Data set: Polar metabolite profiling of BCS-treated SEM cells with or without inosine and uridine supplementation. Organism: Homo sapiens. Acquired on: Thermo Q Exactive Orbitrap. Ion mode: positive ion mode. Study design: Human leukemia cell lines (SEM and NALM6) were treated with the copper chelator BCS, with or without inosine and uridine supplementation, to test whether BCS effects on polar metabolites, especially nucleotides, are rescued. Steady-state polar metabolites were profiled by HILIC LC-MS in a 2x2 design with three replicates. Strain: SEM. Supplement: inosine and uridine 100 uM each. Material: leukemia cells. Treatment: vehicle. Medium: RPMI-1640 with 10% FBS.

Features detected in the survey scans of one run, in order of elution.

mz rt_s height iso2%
135.048 526 2.4e5 -
446.068 526 2.0e5 -
245.077 526 2.0e5 -
184.009 527 8.4e5 -
329.005 527 2.3e5 -
309.227 527 2.3e5 -
716.155 527 1.8e5 -
576.410 527 1.7e5 -
264.054 527 1.3e5 -
153.091 527 1.1e5 -
477.081 528 6.7e5 -
92.046 528 3.9e5 -
253.104 528 3.5e5 -
163.079 528 2.2e5 -
140.011 528 2.1e5 -
154.050 528 1.8e5 -
163.075 528 1.5e5 -
680.478 528 1.1e5 -
123.092 528 1.0e5 -
263.054 529 2.8e5 -
130.089 529 2.1e5 -
438.095 529 1.8e5 -
505.371 529 1.7e5 -
148.014 529 1.5e5 -
184.143 530 6.7e5 -
184.101 530 3.4e5 -
195.003 530 2.6e5 -
263.049 530 2.2e5 -
327.008 530 2.0e5 -
394.352 530 1.5e5 -
285.069 530 1.2e5 -
378.069 530 1.1e5 -
184.004 531 7.4e5 -
530.055 531 4.0e5 -
448.048 531 2.4e5 -
664.460 531 2.1e5 -
398.082 531 2.0e5 -
263.002 531 2.0e5 -
570.130 531 2.0e5 -
196.061 531 1.8e5 -
209.154 531 1.3e5 -
256.175 531 1.2e5 -
134.047 531 1.1e5 -
315.079 531 9.6e4 -
353.107 531 9.0e4 -
127.050 531 8.5e4 -
584.145 533 7.4e5 -
409.077 533 4.2e5 -
394.078 533 3.2e5 -
475.048 533 2.6e5 -
321.045 533 2.5e5 -
291.068 533 2.1e5 -
172.072 533 1.7e5 -
462.092 533 1.3e5 -
323.108 533 8.4e4 -
454.119 534 6.5e5 -
279.071 534 4.7e5 -
336.140 534 2.4e5 -
261.071 534 1.4e5 -
569.146 534 1.4e5 -
292.113 534 1.2e5 -
172.141 534 1.0e5 -
358.367 534 8.1e4 -
489.114 535 3.0e5 -
298.039 535 2.7e5 -
138.055 535 2.7e5 -
215.016 535 2.6e5 -
146.165 535 1.6e5 -
295.211 535 1.2e5 -
150.112 535 8.8e4 -
463.089 536 5.2e5 -
329.048 536 2.1e5 -
436.108 536 1.6e5 -
438.378 536 1.6e5 -
234.077 536 1.5e5 -
416.001 536 1.3e5 -
342.043 536 8.8e4 -
214.180 537 2.1e5 -
442.037 537 2.0e5 -
150.128 537 1.9e5 -
238.092 537 1.5e5 -
259.113 537 1.2e5 -
301.052 538 7.3e5 -
261.060 538 5.8e5 -
331.066 538 2.2e5 -
270.103 538 2.0e5 -
213.160 538 9.7e4 -
486.126 538 8.5e4 -
328.109 538 7.5e4 -
264.047 539 2.3e5 -
147.092 539 1.9e5 -
814.629 539 1.3e5 -
312.114 539 1.2e5 -
97.028 539 1.1e5 -
445.382 539 9.6e4 -
400.305 539 9.4e4 -
461.358 541 6.9e5 -
205.082 541 4.8e5 -
91.054 541 1.7e5 -
212.043 541 1.6e5 -
129.102 541 1.5e5 -
464.092 541 1.5e5 -
216.050 541 9.3e4 -
457.304 542 2.9e5 -
212.165 542 2.4e5 -
734.567 542 1.7e5 -
270.148 542 1.6e5 -
412.389 542 1.4e5 -
325.043 542 1.3e5 -
433.331 542 1.1e5 -
182.081 542 9.8e4 -
340.027 543 2.8e5 -
251.185 543 2.0e5 -
572.067 543 1.3e5 -
350.088 543 1.3e5 -
302.086 543 1.3e5 -
611.098 543 1.2e5 -
811.603 543 1.1e5 -
320.108 544 6.7e5 -
296.097 544 6.1e5 -
755.140 544 2.2e5 -
462.362 544 2.1e5 -
281.139 544 1.6e5 -
354.336 544 1.6e5 -
400.254 544 1.6e5 -
602.156 544 1.5e5 -
422.337 544 1.4e5 -
965.099 544 1.2e5 -
321.064 544 1.1e5 -
450.005 544 9.6e4 -
184.035 544 7.7e4 -
405.009 545 8.3e5 -
625.114 545 6.9e5 -
791.153 545 2.3e5 -
295.066 545 1.2e5 -
123.092 545 1.1e5 -
123.080 545 9.6e4 -
265.112 545 9.6e4 -
237.164 545 7.5e4 -
422.035 546 5.4e5 -
652.051 546 3.2e5 -
71.073 546 1.8e5 -
790.621 546 1.8e5 -
204.082 546 1.6e5 -
426.991 546 1.6e5 -
646.044 546 1.4e5 -
514.121 546 1.1e5 -
168.065 548 5.4e5 -
131.162 548 2.3e5 -
762.592 548 2.3e5 -
199.144 548 1.2e5 -
148.109 548 1.1e5 -
321.112 548 1.0e5 -
133.079 548 1.0e5 -
184.005 549 8.8e5 -
324.058 549 2.4e5 -
308.097 549 2.3e5 -
428.139 549 1.9e5 -
410.374 549 1.3e5 -
125.071 549 1.2e5 -
166.128 549 1.1e5 -
295.211 549 1.1e5 -
297.101 549 9.4e4 -
506.257 549 9.1e4 -
615.154 550 3.2e5 -
166.077 550 2.3e5 -
260.053 550 1.7e5 -
310.111 550 1.5e5 -
97.028 550 1.5e5 -
626.117 550 1.2e5 -
280.162 550 1.2e5 -
290.269 550 1.1e5 -
184.086 551 7.0e5 -
126.055 551 3.6e5 -
336.326 551 2.5e5 -
323.060 551 2.1e5 -
277.055 551 1.8e5 -
127.039 551 1.6e5 -
420.319 551 1.2e5 -
71.939 551 1.1e5 -
127.050 551 1.1e5 -
570.456 551 1.0e5 -
184.057 552 4.8e5 -
403.305 552 2.2e5 -
193.159 552 1.4e5 -
491.032 552 1.3e5 -
384.094 552 1.3e5 -
283.078 552 1.0e5 -
175.148 552 9.6e4 -
320.061 553 8.5e5 -
255.064 553 2.5e5 -
90.091 553 2.5e5 -
271.044 553 2.4e5 -
488.358 553 1.7e5 -
377.166 553 1.6e5 -
680.478 553 1.4e5 -
202.180 553 1.3e5 -
259.044 553 1.3e5 -
384.295 553 1.0e5 -
335.058 554 5.5e5 -
276.119 554 4.1e5 -
649.465 554 3.3e5 -
178.123 554 2.8e5 -
113.023 554 2.4e5 -
287.087 554 2.4e5 -
746.604 554 2.0e5 -
347.097 554 1.8e5 -
159.029 554 1.6e5 -
812.613 554 1.6e5 -
361.076 554 1.6e5 -
184.047 554 1.6e5 -
392.118 554 1.4e5 -
422.109 554 1.3e5 -
481.099 554 1.1e5 -
147.080 554 9.7e4 -
118.088 554 9.4e4 -
244.191 556 7.9e5 -
325.076 556 7.6e5 -
229.199 556 2.8e5 -
235.056 556 2.2e5 -
72.044 556 1.8e5 -
144.029 556 1.7e5 -
297.134 556 1.6e5 -
426.124 556 1.6e5 -
167.068 556 1.4e5 -
378.102 556 1.3e5 -
380.118 556 1.3e5 -
171.040 556 1.2e5 -
407.081 556 1.1e5 -
230.175 556 1.0e5 -
319.076 557 7.6e5 -
239.066 557 6.1e5 -
329.061 557 4.3e5 -
86.096 557 3.6e5 -
348.070 557 3.2e5 -
490.140 557 2.9e5 -
216.050 557 2.6e5 -
301.066 557 2.3e5 -
160.060 557 2.2e5 -
380.167 557 2.1e5 -
417.044 557 1.9e5 -
178.071 557 1.9e5 -
130.055 557 1.8e5 -
125.076 557 1.7e5 -
166.014 557 1.5e5 -
255.047 557 1.4e5 -
332.045 557 1.4e5 -
323.108 557 1.3e5 -
758.567 557 1.2e5 -
156.029 558 7.5e5 -
365.105 558 4.8e5 -
757.087 558 4.1e5 -
451.119 558 3.8e5 -
314.108 558 3.4e5 -
412.089 558 2.6e5 -
277.139 558 2.3e5 -
173.056 558 2.3e5 -
442.118 558 2.1e5 -
329.048 558 1.6e5 -
166.129 558 1.5e5 -
148.108 558 1.2e5 -
233.065 559 5.6e5 -
146.045 559 5.2e5 -
215.055 559 5.0e5 -
366.072 559 3.8e5 -
215.066 559 2.8e5 -
450.018 559 2.7e5 -
424.089 559 2.6e5 -
249.000 559 1.9e5 -
193.034 559 1.6e5 -
306.082 559 1.6e5 -
396.113 559 1.4e5 -
209.154 559 1.2e5 -
192.070 559 1.0e5 -
746.568 559 9.9e4 -
228.071 560 8.8e5 -
171.113 560 7.8e5 -
132.029 560 4.4e5 -
215.016 560 4.4e5 -
245.065 560 3.5e5 -
349.054 560 3.3e5 -
175.023 560 2.8e5 -
187.071 560 2.3e5 -
425.053 560 2.1e5 -
190.071 560 1.9e5 -
137.046 560 1.9e5 -
524.106 560 1.6e5 -
198.149 560 1.5e5 -
410.129 560 1.3e5 -
218.066 560 1.2e5 -
166.086 560 1.2e5 -
126.019 560 1.1e5 -
774.634 560 1.1e5 -
389.070 560 1.0e5 -
294.093 560 9.8e4 -
307.065 561 7.9e5 -
324.092 561 7.6e5 -
129.018 561 6.6e5 -
322.076 561 5.6e5 -
446.094 561 4.6e5 -
402.087 561 4.3e5 -
235.092 561 3.8e5 -
206.066 561 3.3e5 -
375.090 561 2.6e5 -
243.050 561 2.5e5 -
285.094 561 2.5e5 -
379.086 561 1.6e5 -
722.508 561 1.4e5 -
147.029 561 1.4e5 -
197.055 561 1.4e5 -
433.330 561 1.3e5 -
148.012 561 1.3e5 -
488.124 561 1.3e5 -
149.058 561 1.2e5 -
256.030 561 1.2e5 -
172.061 561 1.2e5 -
351.092 561 1.2e5 -
445.098 561 1.1e5 -
358.367 561 1.1e5 -
140.034 561 9.8e4 -
123.092 561 9.5e4 -
208.045 563 5.5e5 -
451.050 563 4.3e5 -
157.013 563 3.9e5 -
295.102 563 3.5e5 -
266.087 563 3.4e5 -
304.066 563 3.3e5 -
234.061 563 2.7e5 -
427.087 563 2.1e5 -
211.045 563 2.1e5 -
507.079 563 2.1e5 -
164.055 563 2.1e5 -
197.045 563 1.7e5 -
207.061 563 1.7e5 -
100.039 563 1.5e5 -
130.045 563 1.5e5 -
128.071 563 1.4e5 -
189.051 563 1.2e5 -
71.939 563 9.4e4 -
291.082 564 7.5e5 -
128.034 564 5.8e5 -
339.345 564 5.3e5 -
433.039 564 4.5e5 -
241.031 564 2.9e5 -
335.097 564 2.4e5 -
353.107 564 1.8e5 -
450.053 564 1.2e5 -
184.140 565 7.5e5 -
472.129 565 3.7e5 -
381.042 565 3.0e5 -
255.008 565 2.4e5 -
307.077 565 1.8e5 -
219.057 565 1.7e5 -
270.058 565 1.5e5 -
373.074 565 1.5e5 -
188.092 565 1.5e5 -
194.055 565 1.3e5 -
300.201 565 1.2e5 -
129.066 565 1.1e5 -
428.083 566 7.0e5 -
407.042 566 3.8e5 -
264.071 566 2.8e5 -
721.506 566 2.1e5 -
663.453 566 1.9e5 -
273.071 566 1.5e5 -
703.573 566 1.4e5 -
432.042 566 1.3e5 -
438.378 566 1.3e5 -
386.092 566 1.2e5 -
233.085 566 1.2e5 -
415.028 566 1.2e5 -
462.054 566 1.1e5 -
189.039 566 1.0e5 -
155.107 566 8.2e4 -
112.039 567 8.3e5 -
204.050 567 4.6e5 -
262.103 567 3.5e5 -
288.071 567 3.3e5 -
444.079 567 1.8e5 -
379.027 567 1.8e5 -
460.110 567 1.5e5 -
251.041 567 1.4e5 -
414.076 567 1.2e5 -
265.103 567 9.9e4 -
796.619 567 9.4e4 -
226.056 568 8.9e5 -
358.097 568 8.6e5 -
173.201 568 2.4e5 -
203.066 568 2.4e5 -
444.134 568 1.7e5 -
132.102 568 1.7e5 -
203.055 568 1.5e5 -
196.060 568 1.5e5 -
187.021 568 1.4e5 -
449.090 568 1.2e5 -
607.101 568 1.2e5 -
176.055 568 1.1e5 -
202.071 568 1.1e5 -
401.069 568 9.6e4 -
221.077 569 5.8e5 -
